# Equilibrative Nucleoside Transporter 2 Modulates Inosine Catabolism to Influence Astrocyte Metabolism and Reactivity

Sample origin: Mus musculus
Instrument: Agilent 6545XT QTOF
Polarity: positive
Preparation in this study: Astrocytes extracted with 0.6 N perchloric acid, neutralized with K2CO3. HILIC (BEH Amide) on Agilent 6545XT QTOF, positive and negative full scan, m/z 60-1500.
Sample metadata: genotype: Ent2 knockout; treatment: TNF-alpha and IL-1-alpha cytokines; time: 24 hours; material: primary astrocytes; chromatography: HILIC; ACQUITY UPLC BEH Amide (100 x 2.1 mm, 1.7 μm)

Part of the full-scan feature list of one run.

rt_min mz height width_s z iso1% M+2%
2.38 167.107 7.6e2 21 - - -
2.38 386.084 7.2e2 9 - - -
2.38 147.169 6.5e2 19 - - -
2.38 102.001 5.1e2 5 - - -
2.38 304.187 4.1e2 5 - - -
2.38 59.049 4.1e2 5 - - -
2.39 138.066 1.2e3 22 - - -
2.39 103.039 8.4e2 9 - - -
2.39 159.059 7.9e2 4 - - -
2.39 158.050 7.9e2 4 - - -
2.39 231.083 7.1e2 7 - - -
2.39 128.126 6.0e2 24 - - -
2.39 266.075 6.0e2 7 - - -
2.39 228.192 4.5e2 15 - - -
2.39 276.177 4.4e2 15 - - -
2.39 197.176 3.7e2 5 - - -
2.39 156.147 3.5e2 3 - - -
2.39 116.125 2.9e2 8 - - -
2.40 90.055 1.3e3 4 - - -
2.40 202.107 1.0e3 4 - - -
2.40 187.108 9.1e2 4 - - -
2.40 113.059 8.5e2 22 - - -
2.40 127.086 7.9e2 4 - - -
2.40 82.998 6.6e2 24 - - -
2.40 184.096 6.5e2 4 - - -
2.40 209.101 6.5e2 4 - - -
2.40 179.106 3.4e2 13 - - -
2.40 165.091 3.2e2 11 - - -
2.40 156.112 2.9e2 8 - - -
2.41 125.107 1.5e3 46 - - -
2.41 101.060 8.6e2 21 - - -
2.41 87.044 5.7e2 17 - - -
2.41 183.087 5.4e2 5 - - -
2.41 163.096 5.8e2 5 - - -
2.41 85.065 5.3e2 23 - - -
2.41 269.161 4.2e2 2 - - -
2.41 78.984 3.6e2 3 - - -
2.42 109.076 1.4e3 10 - - -
2.42 100.076 1.0e3 4 - - -
2.42 111.080 6.5e2 3 - - -
2.42 95.024 4.9e2 6 - - -
2.42 183.102 4.7e2 15 - - -
2.43 194.118 1.3e3 21 - - -
2.43 144.927 1.2e3 8 - - -
2.43 216.031 7.4e2 5 - - -
2.43 116.071 6.4e2 16 - - -
2.43 113.115 4.9e2 17 - - -
2.43 247.074 3.5e2 3 - - -
2.44 335.105 1.6e3 3 - - -
2.44 104.071 1.5e3 9 - - -
2.44 143.026 9.5e2 6 - - -
2.45 128.953 1.4e3 8 - - -
2.45 160.901 4.8e2 7 - - -
2.45 169.061 4.0e2 4 - - -
2.46 372.248 7.1e2 5 - - -
2.46 218.067 3.1e2 4 - - -
2.47 162.013 5.6e2 3 - - -
2.47 292.096 5.3e2 10 - - -
2.48 156.148 2.3e2 3 - - -
2.49 143.154 6.4e2 41 - - -
2.49 142.142 5.8e2 22 - - -
2.49 210.196 3.8e2 41 - - -
2.50 198.196 1.2e3 18 - - -
2.50 153.010 9.8e2 5 - - -
2.50 159.002 9.7e2 5 - - -
2.50 113.016 8.6e2 2 - - -
2.50 124.076 5.5e2 9 - - -
2.50 233.014 5.4e2 4 - - -
2.50 182.000 4.8e2 5 - - -
2.50 106.066 4.5e2 3 - - -
2.50 94.041 4.3e2 4 - - -
2.50 281.988 4.2e2 10 - - -
2.50 181.005 8.2e2 12 - - -
2.50 262.002 7.4e2 6 - - -
2.50 183.002 5.6e2 3 - - -
2.50 172.181 4.5e2 17 - - -
2.50 78.005 4.3e2 9 - - -
2.50 229.129 3.0e2 5 - - -
2.51 204.044 1.3e3 3 - - -
2.51 101.017 8.3e2 3 - - -
2.51 134.060 7.3e2 5 - - -
2.51 99.099 6.1e2 31 - - -
2.51 69.070 5.2e2 11 - - -
2.51 275.979 5.1e2 9 - - -
2.51 134.118 4.4e2 9 - - -
2.51 297.961 4.1e2 3 - - -
2.51 116.126 3.8e2 5 - - -
2.51 195.123 3.4e2 3 - - -
2.52 110.096 1.2e3 24 - - -
2.52 125.015 3.0e2 3 - - -
2.53 79.054 4.8e2 19 - - -
2.53 104.053 4.0e2 12 - - -
2.54 198.086 1.0e3 3 - - -
2.54 247.074 6.8e2 5 - - -
2.54 150.058 3.5e2 3 - - -
2.55 259.165 1.8e3 3 - - -
2.55 114.092 7.7e2 6 - - -
2.55 428.072 6.6e2 3 - - -
2.55 374.022 6.0e2 3 - - -
2.55 103.039 4.5e2 2 - - -
2.55 156.112 3.5e2 7 - - -
2.55 519.380 3.4e2 12 - - -
2.55 296.243 3.2e2 3 - - -
2.55 391.073 5.6e2 2 - - -
2.55 159.118 4.6e2 10 - - -
2.56 221.059 4.1e2 2 - - -
2.56 217.029 3.5e2 2 - - -
2.56 96.010 3.4e2 8 - - -
2.57 159.065 1.2e3 10 - - -
2.57 97.039 2.9e2 2 - - -
2.57 152.979 2.6e2 4 - - -
2.58 148.042 4.2e2 2 - - -
2.59 219.043 1.8e3 4 - - -
2.59 331.109 1.8e3 3 - - -
2.59 277.062 1.6e3 2 - - -
2.59 283.069 1.0e3 3 - - -
2.59 201.087 8.5e2 3 - - -
2.59 100.076 6.9e2 14 - - -
2.59 299.043 5.4e2 2 - - -
2.59 96.068 5.2e2 7 - - -
2.59 87.044 5.0e2 6 - - -
2.59 155.081 3.8e2 3 - - -
2.59 86.032 3.0e2 5 - - -
2.60 157.169 4.0e2 3 - - -
2.60 58.029 3.8e2 2 - - -
2.60 106.065 3.4e2 9 - - -
2.61 173.036 3.3e2 4 - - -
2.61 237.195 3.2e2 17 - - -
2.62 303.185 9.5e2 4 - - -
2.62 202.179 6.6e2 46 - - -
2.62 160.097 6.0e2 6 - - -
2.62 133.031 4.8e2 10 - - -
2.62 122.096 3.7e2 17 - - -
2.62 196.169 3.6e2 13 - - -
2.63 137.097 5.0e2 4 - - -
2.63 183.002 2.3e2 2 - - -
2.63 136.073 2.2e2 2 - - -
2.64 107.086 3.9e2 21 - - -
2.64 83.050 3.5e2 6 - - -
2.64 85.065 3.4e2 14 - - -
2.64 145.104 2.9e2 5 - - -
2.65 123.117 4.1e2 15 - - -
2.65 141.091 4.0e2 8 - - -
2.65 150.057 3.9e2 4 - - -
2.65 342.195 1.7e3 3 - - -
2.65 197.176 1.6e3 3 - - -
2.65 143.117 6.4e2 15 - - -
2.65 152.070 6.3e2 18 - - -
2.65 140.068 5.5e2 9 - - -
2.65 139.094 3.8e2 12 - - -
2.65 391.284 3.0e2 10 - - -
2.66 178.086 1.1e3 9 - - -
2.66 102.055 9.4e2 12 - - -
2.66 130.159 8.9e2 43 - - -
2.66 126.066 8.7e2 9 - - -
2.66 101.108 3.2e2 2 - - -
2.67 201.101 7.9e2 14 - - -
2.67 218.113 5.0e2 9 - - -
2.67 195.138 3.4e2 9 - - -
2.68 99.081 1.7e3 45 - - -
2.68 116.016 8.6e2 3 - - -
2.68 81.045 6.3e2 11 - - -
2.68 243.043 5.6e2 3 - - -
2.68 128.070 5.1e2 17 - - -
2.68 251.982 3.3e2 10 - - -
2.68 125.096 2.7e2 2 - - -
2.69 97.076 1.8e3 46 - - -
2.69 114.037 1.6e3 3 - - -
2.69 104.071 1.3e3 14 - - -
2.69 123.055 1.1e3 7 - - -
2.69 236.148 7.9e2 4 - - -
2.69 99.055 4.0e2 4 - - -
2.69 427.377 3.7e2 14 - - -
2.70 223.977 7.7e2 13 - - -
2.70 127.075 4.7e2 13 - - -
2.70 130.086 5.8e2 13 - - -
2.70 203.154 4.2e2 2 - - -
2.70 183.102 4.2e2 15 - - -
2.70 74.060 3.5e2 6 - - -
2.71 225.131 5.7e2 44 - - -
2.71 244.078 4.4e2 14 - - -
2.71 111.055 4.1e2 7 - - -
2.71 457.969 2.9e2 3 - - -
2.72 88.087 9.5e2 2 - - -
2.73 242.132 4.7e2 7 - - -
2.73 111.044 4.4e2 16 - - -
2.73 154.086 2.7e2 3 - - -
2.74 398.031 1.4e3 9 - - -
2.75 110.071 9.5e2 13 - - -
2.75 795.056 8.2e2 8 - - -
2.75 648.059 6.0e2 7 - - -
2.75 376.050 5.3e2 6 - - -
2.75 189.086 3.9e2 8 - - -
2.75 155.070 3.8e2 12 - - -
2.75 147.077 3.4e2 5 - - -
2.75 211.069 1.7e3 5 - - -
2.75 501.065 1.1e3 6 - - -
2.75 73.084 1.0e3 12 - - -
2.75 127.024 8.7e2 9 - - -
2.75 626.078 6.4e2 6 - - -
